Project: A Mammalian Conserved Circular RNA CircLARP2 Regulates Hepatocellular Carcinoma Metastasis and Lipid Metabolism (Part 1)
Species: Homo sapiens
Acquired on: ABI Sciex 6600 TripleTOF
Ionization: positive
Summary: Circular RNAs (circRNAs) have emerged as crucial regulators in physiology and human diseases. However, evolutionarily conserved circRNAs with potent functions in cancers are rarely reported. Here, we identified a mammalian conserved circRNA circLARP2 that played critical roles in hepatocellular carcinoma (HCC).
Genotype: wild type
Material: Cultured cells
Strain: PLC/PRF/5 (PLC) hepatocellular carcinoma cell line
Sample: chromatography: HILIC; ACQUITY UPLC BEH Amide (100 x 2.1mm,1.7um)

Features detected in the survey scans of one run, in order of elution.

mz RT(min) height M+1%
268.1032 0.81 1.8e8 11
204.1225 0.84 3.6e7 9
218.2109 0.90 2.2e8 13
262.2370 0.90 1.1e8 14
246.2421 0.98 4.3e8 15
290.2681 0.98 1.3e8 17
227.1539 1.02 6.4e7 16
226.1459 1.02 5.9e7 -
376.2583 1.03 6.1e7 23
225.1379 1.05 2.9e8 -
406.3514 1.06 3.6e7 -
226.1409 1.08 4.2e7 9
363.3286 1.09 5.6e7 -
318.2992 1.11 1.3e9 -
362.3252 1.11 2.6e8 -
340.2813 1.11 3.1e7 21
274.2730 1.12 3.9e9 17
319.3027 1.12 2.4e8 -
256.2627 1.12 9.4e7 -
445.2549 1.15 4.5e7 -
230.2471 1.15 7.3e7 16
290.2681 1.19 5.7e7 -
288.2888 1.20 1.0e8 18
390.3566 1.32 9.8e7 23
346.3305 1.34 4.1e8 21
302.3044 1.35 1.2e9 19
372.3099 1.40 3.8e7 27
568.3384 1.44 5.6e7 33
445.2552 1.45 3.2e7 27
398.3255 1.47 3.4e7 26
494.3230 1.48 6.3e7 26
316.3203 1.55 5.2e7 19
282.2784 1.73 5.2e7 20
418.3879 1.74 4.6e7 27
374.3619 1.76 2.1e8 25
429.2600 1.79 2.2e8 27
445.2341 1.79 3.5e7 26
330.3357 1.81 6.2e8 21
530.3464 1.82 2.4e8 -
452.3360 1.82 2.3e8 27
485.2887 1.82 1.2e8 29
407.2782 1.82 6.0e7 26
450.3205 1.82 4.3e7 26
502.3152 1.82 4.0e7 30
496.3386 1.87 2.3e8 28
400.3411 1.87 1.5e8 28
531.3499 1.87 8.4e7 -
507.2707 1.87 4.7e7 -
400.3773 1.88 4.6e7 28
356.3513 1.92 1.5e8 24
426.3566 1.95 9.5e7 27
522.3543 1.97 3.9e8 30
544.3363 1.97 3.4e7 30
450.3204 2.03 1.0e8 29
480.3438 2.11 4.2e7 27
280.2629 2.24 3.1e7 21
358.3672 2.58 7.5e7 24
524.3702 2.66 4.4e7 29
256.2630 2.80 5.0e7 17
282.2784 2.92 4.0e8 20
563.5498 2.92 4.0e7 37
388.3927 3.04 3.4e7 28
413.2649 4.70 2.3e8 25
436.3410 4.70 7.5e7 30
803.5411 4.70 4.4e7 53
454.2917 4.70 4.2e7 26
391.2831 4.73 9.9e7 27
338.3407 6.22 4.6e8 24
675.6744 6.22 1.0e8 50
360.3226 6.22 8.6e7 24
1356.7976 7.63 3.6e7 74
675.5414 7.80 5.8e8 42
697.5235 7.80 1.1e8 43
778.5358 7.86 1.6e8 49
678.5046 7.91 6.6e8 41
700.4869 7.91 7.9e7 42
804.5514 8.02 2.2e8 51
723.5391 8.02 1.1e8 43
701.5570 8.04 6.9e8 45
704.5203 8.12 1.7e9 42
512.5026 8.12 2.8e8 36
726.5025 8.12 1.1e8 44
754.5361 8.19 1.9e8 46
599.5020 8.19 1.1e8 41
575.5022 8.19 3.6e7 40
728.5206 8.28 4.5e7 53
1460.0661 8.28 3.3e7 77
730.5358 8.29 1.8e9 45
625.5174 8.31 2.3e8 44
394.3458 8.31 1.9e8 30
902.5729 8.31 3.4e7 58
885.5464 8.31 3.2e7 51
677.5574 8.32 5.5e7 46
830.5673 8.32 4.4e7 56
780.5517 8.34 2.5e8 -
762.5049 8.34 4.2e7 55
782.5584 8.34 3.6e7 20
781.5551 8.38 1.2e8 -
692.5208 8.38 3.6e7 46
752.5182 8.43 7.5e7 45
